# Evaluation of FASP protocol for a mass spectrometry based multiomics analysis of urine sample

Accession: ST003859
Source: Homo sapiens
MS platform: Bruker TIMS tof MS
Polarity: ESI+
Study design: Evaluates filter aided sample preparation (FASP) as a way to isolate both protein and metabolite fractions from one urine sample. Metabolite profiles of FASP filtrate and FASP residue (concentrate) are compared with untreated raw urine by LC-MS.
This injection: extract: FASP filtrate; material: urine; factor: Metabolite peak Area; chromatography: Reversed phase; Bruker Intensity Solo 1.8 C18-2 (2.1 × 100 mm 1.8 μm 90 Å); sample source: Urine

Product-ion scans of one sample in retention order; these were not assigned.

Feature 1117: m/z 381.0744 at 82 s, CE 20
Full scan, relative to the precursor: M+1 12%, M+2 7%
50-100%: 114.065 40.961 283.086
10-50%: 239.946 84.046 136.917 138.054 381.070 227.064 204.146 338.991 320.094 284.001 180.892

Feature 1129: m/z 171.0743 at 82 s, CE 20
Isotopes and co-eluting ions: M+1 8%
50-100%: 96.066 125.069 70.063 42.033 127.079 56.049 113.071 110.059
10-50%: 68.048 81.045 54.037 67.052 171.071

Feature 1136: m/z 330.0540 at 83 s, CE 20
50-100%: 57.032 73.028 154.095
10-50%: 127.037 112.084 43.017 69.032 115.034 53.056 155.097 61.038 173.042 71.011 122.023

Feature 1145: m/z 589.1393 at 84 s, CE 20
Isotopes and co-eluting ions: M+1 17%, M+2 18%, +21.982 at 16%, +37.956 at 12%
50-100%: 274.087 589.142 229.114 535.110 164.069 86.058 125.021 210.043 298.049 571.128 147.110 185.055 274.105
10-50%: 350.161

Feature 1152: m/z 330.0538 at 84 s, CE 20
50-100%: 154.095 73.028 57.032
10-50%: 43.017 133.046 71.012 69.032 61.030 127.040 244.077 236.974 271.145 210.043 131.991

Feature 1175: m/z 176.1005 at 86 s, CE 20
50-100%: 71.048 43.017 60.054
10-50%: 43.029 130.096 44.036 41.039 70.064 46.065 47.067 56.967 43.054 134.078
0-10%: 42.898

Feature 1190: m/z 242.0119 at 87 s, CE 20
50-100%: 44.979 41.038
10-50%: 74.005 43.018 78.967 86.059 120.009 56.049 77.953 121.081 55.017 55.053 61.046 132.064

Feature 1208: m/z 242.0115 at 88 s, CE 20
50-100%: 44.978
10-50%: 74.004 78.966 132.063 68.048 43.018 199.142 41.039 197.101 224.983 74.014 47.004 133.020 44.013

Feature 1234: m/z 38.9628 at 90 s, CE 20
50-100%: 53.001
10-50%: 54.115 55.762 67.880 75.290 86.038 95.946 100.163 101.909 111.954 139.727 146.876 157.320 233.429

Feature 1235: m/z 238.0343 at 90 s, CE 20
50-100%: 45.034 55.053 102.983 48.045 60.973 148.986 132.008 72.936
10-50%: 62.981 120.993 57.986 46.035 73.028 114.002

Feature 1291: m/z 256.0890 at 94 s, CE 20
50-100%: 110.070 56.049 256.090 45.033 83.059
10-50%: 146.074 70.065 67.044 81.034 84.078 74.005 129.016 41.040 54.034

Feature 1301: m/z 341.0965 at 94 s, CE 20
50-100%: 179.048 76.021 57.035 175.051 203.046 46.986 117.058
10-50%: 70.065 149.036 111.055 44.050 162.018 77.968 131.000

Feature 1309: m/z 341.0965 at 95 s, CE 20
50-100%: 203.044 162.018 179.046 57.033 100.019 305.074
10-50%: 97.102 43.017 137.998 138.035 76.021 56.048 166.120 67.040

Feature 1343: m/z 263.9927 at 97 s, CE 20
50-100%: 56.049
10-50%: 44.049 86.094 148.059 41.037 43.018 69.032 69.067 144.978 67.054 134.026 154.084 131.051 223.072

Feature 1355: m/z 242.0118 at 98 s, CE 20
50-100%: 44.979 74.004
10-50%: 120.009 152.965 78.965 47.989 45.986 46.996 45.033 71.012 55.017 62.058 46.065
0-10%: 81.067

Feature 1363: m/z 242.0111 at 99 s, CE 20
50-100%: 44.979 78.966 120.010 74.005
10-50%: 152.964 90.964 46.995 47.990 74.989 91.969 43.018 44.049 125.069 61.084

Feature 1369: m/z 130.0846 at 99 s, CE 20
50-100%: 67.053 56.049 84.079 43.017 57.069
10-50%: 55.018 112.073 60.060 46.066 57.368
0-10%: 40.473 51.628 52.942 53.049

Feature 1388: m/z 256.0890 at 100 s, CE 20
50-100%: 110.070
10-50%: 210.082 55.017 45.032 72.051 125.069 238.078 126.073 166.083 68.049 58.065 41.040 83.060 95.985

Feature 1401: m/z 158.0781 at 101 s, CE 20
50-100%: 43.017
10-50%: 55.052 71.047 53.035 46.065 97.841
0-10%: 43.859 45.576 59.875 87.443 98.433 100.489 129.999 155.533

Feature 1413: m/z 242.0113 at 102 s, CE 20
50-100%: 78.966 44.980 74.005 112.047 158.113
10-50%: 124.968 128.082 68.049 70.065 62.059 53.038 110.066 126.060 58.062

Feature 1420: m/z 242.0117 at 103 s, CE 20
50-100%: 70.063 44.979 78.966 47.989 68.049
10-50%: 43.018 58.063 43.052 74.005 124.086 53.037 71.047 108.067 65.005

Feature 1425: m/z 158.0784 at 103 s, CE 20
50-100%: 70.064 71.049
10-50%: 43.017 112.085 43.057 41.039 59.047 56.050 67.053 44.013 98.059 71.068
0-10%: 43.651 70.583

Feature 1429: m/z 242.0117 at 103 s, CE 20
50-100%: 44.978 78.967 68.048
10-50%: 70.065 59.046 84.044 120.010 40.027 81.032 42.033 45.032 55.016 47.989 197.054

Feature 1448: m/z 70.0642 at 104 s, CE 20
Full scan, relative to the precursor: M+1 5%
50-100%: 70.063
10-50%: 42.033 43.055
0-10%: 43.984 47.823 51.499 65.661

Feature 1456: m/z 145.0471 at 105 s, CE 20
50-100%: 43.017 68.048 58.064 98.094 70.065 44.012 57.032 42.031
10-50%: 43.033 60.079 41.041 85.026 58.995 57.987

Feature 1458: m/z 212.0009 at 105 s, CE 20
50-100%: 124.085 73.028 42.033 56.049
10-50%: 74.006 80.050 46.994 150.051 109.075 55.053 81.057 122.955 44.981 125.090

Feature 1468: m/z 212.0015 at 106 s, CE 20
50-100%: 124.085 73.027 56.048 43.018
10-50%: 47.989 120.010 122.956 42.034 96.066 67.040 125.087 80.946 165.994 124.106

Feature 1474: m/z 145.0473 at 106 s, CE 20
50-100%: 43.017 58.064 85.028 98.095
10-50%: 42.034 44.996 57.033 59.073 84.080 85.084 55.053 98.116 59.067 58.995

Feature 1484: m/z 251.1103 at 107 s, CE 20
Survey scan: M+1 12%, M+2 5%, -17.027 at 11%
50-100%: 93.041 129.035 56.051 44.013 171.028 132.012 110.069 72.080 106.064 43.042 235.065
10-50%: 153.034 110.152 115.980

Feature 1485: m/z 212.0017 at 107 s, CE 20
50-100%: 74.005 73.028 43.017
10-50%: 67.039 55.018 124.084 46.995 47.991 166.096 44.979 74.012 42.032 42.042 43.057

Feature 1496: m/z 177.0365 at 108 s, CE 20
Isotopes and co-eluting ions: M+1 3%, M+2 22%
50-100%: 70.064 60.055 53.043 133.080 132.096 85.028 108.050 80.047 85.087
10-50%: 132.109 102.071 123.003 136.946 169.807

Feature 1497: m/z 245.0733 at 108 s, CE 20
50-100%: 55.017 44.049 125.033 43.017
10-50%: 191.043 53.038 70.065 179.043 167.042 209.052 57.033 42.033 55.041 114.064

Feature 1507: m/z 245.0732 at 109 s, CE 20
50-100%: 55.017 44.049 191.042 54.034 155.042
10-50%: 43.017 125.033 41.038 163.047 82.027 55.054 209.053 45.034 139.049

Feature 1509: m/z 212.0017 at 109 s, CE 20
50-100%: 120.008 73.028 69.056 55.017 41.038 79.018 44.979 95.058 45.034 44.021
10-50%: 166.096 119.992 45.982 124.085

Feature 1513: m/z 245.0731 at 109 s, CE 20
50-100%: 55.017 191.043 155.043 54.034 43.017 125.033 56.048
10-50%: 163.047 179.041 148.037 57.033 44.049 209.051 82.028

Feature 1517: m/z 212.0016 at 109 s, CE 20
50-100%: 55.017 63.943 73.027
10-50%: 44.979 124.087 47.014 59.050 151.086 74.005 42.035 122.957 73.038 56.019 47.989

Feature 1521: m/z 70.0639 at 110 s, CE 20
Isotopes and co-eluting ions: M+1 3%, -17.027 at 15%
50-100%: 70.063
10-50%: 44.049 43.053 43.040
0-10%: 52.399 63.920

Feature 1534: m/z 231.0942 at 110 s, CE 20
50-100%: 70.064
10-50%: 70.026 41.038 122.059 45.034 84.079 130.085 43.027 46.028 101.022 196.056 43.017 46.064 67.026

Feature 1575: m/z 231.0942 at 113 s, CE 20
50-100%: 70.064 43.018
10-50%: 46.028 70.026 97.011 42.032 112.075 172.077 143.015 55.053 56.049 116.069 196.057 150.054

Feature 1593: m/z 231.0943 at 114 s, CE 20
50-100%: 70.064 172.075 197.056 196.059
10-50%: 102.051 71.070 43.016 46.028 68.050 44.013 58.064 116.067 145.060 43.023

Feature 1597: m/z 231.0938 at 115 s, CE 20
50-100%: 70.064
10-50%: 116.069 196.057 88.038 43.018 125.069 171.074 84.080 60.079 42.034 70.078 58.066 115.057 70.027

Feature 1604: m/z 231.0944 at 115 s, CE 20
50-100%: 70.064 43.017 196.055
10-50%: 46.028 116.067 88.038 171.073 42.033 70.028 59.065 148.036 57.033 40.987 83.071

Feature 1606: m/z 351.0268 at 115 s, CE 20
50-100%: 171.063 188.033
10-50%: 88.038 60.080 247.073 134.044 86.097 69.068 75.044 290.136 86.030 246.991 186.021 144.098

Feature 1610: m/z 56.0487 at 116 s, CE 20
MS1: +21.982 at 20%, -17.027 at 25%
50-100%: 50.817

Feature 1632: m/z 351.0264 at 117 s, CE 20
50-100%: 57.033 85.026
10-50%: 186.018 123.007 242.110 60.080 141.015 45.055 237.101 144.100 187.026 188.036 130.085 60.044

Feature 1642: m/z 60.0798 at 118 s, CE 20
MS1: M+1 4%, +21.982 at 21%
50-100%: 50.534

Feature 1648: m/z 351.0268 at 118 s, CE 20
50-100%: 186.019
10-50%: 74.023 171.082 140.016 61.043 115.066 42.033 112.059 45.034 43.017 71.084 60.081 181.068 44.049

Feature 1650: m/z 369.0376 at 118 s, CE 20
50-100%: 141.016 248.021 57.070 138.054 156.074 186.021 177.037 229.152 188.036 232.023
10-50%: 71.087 154.046 225.098 187.102

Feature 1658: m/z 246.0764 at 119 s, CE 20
50-100%: 55.017 191.042 54.033 155.043 125.032 167.042
10-50%: 68.048 179.042 82.028 56.049 163.048 151.048 41.038 44.049

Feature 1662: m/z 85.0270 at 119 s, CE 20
50-100%: 57.033 56.049 53.001
10-50%: 44.012 69.056 85.027 42.021
0-10%: 42.244 57.696 62.537 63.999

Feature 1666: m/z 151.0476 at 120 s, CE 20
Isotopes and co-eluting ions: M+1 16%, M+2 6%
50-100%: 53.040 80.049
10-50%: 65.037 56.049 55.020 113.114 148.036

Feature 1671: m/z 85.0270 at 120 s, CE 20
50-100%: 56.049
10-50%: 41.039 43.028 55.054 53.039
0-10%: 40.934 42.219 42.514 64.532 66.640

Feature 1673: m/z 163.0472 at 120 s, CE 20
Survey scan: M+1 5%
50-100%: 53.001 65.038 66.040 53.038 66.046 74.004
10-50%: 47.052 82.054 97.863

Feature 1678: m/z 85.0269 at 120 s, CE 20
50-100%: 56.048 41.038
10-50%: 40.968 44.571 58.311 72.085

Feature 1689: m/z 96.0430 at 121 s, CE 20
50-100%: 80.050
10-50%: 40.846 48.331 67.312

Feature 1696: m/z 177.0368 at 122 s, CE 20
50-100%: 53.038 71.048
10-50%: 41.037 61.039 43.052 55.983
0-10%: 47.729 47.842 49.237 51.063 61.114 70.965 107.998 117.315

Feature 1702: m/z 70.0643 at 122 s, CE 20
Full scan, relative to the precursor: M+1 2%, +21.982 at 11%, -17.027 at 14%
50-100%: 43.058 70.063 41.996 53.971 41.037
10-50%: 53.012 44.393

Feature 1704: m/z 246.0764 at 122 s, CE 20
50-100%: 125.033 55.017 54.033 167.043 43.017
10-50%: 163.047 191.042 82.028 56.049 155.042 53.037 68.049 65.038 209.052

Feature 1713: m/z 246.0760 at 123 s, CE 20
50-100%: 55.017 167.043 191.042 43.018 125.033 155.042 65.038
10-50%: 53.038 163.049 179.042 70.064 192.045 110.058 55.053

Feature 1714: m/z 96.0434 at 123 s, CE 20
50-100%: 53.034 55.054 80.047 51.022 41.037 68.050
10-50%: 56.051 48.226 72.611 73.716 89.239 91.694
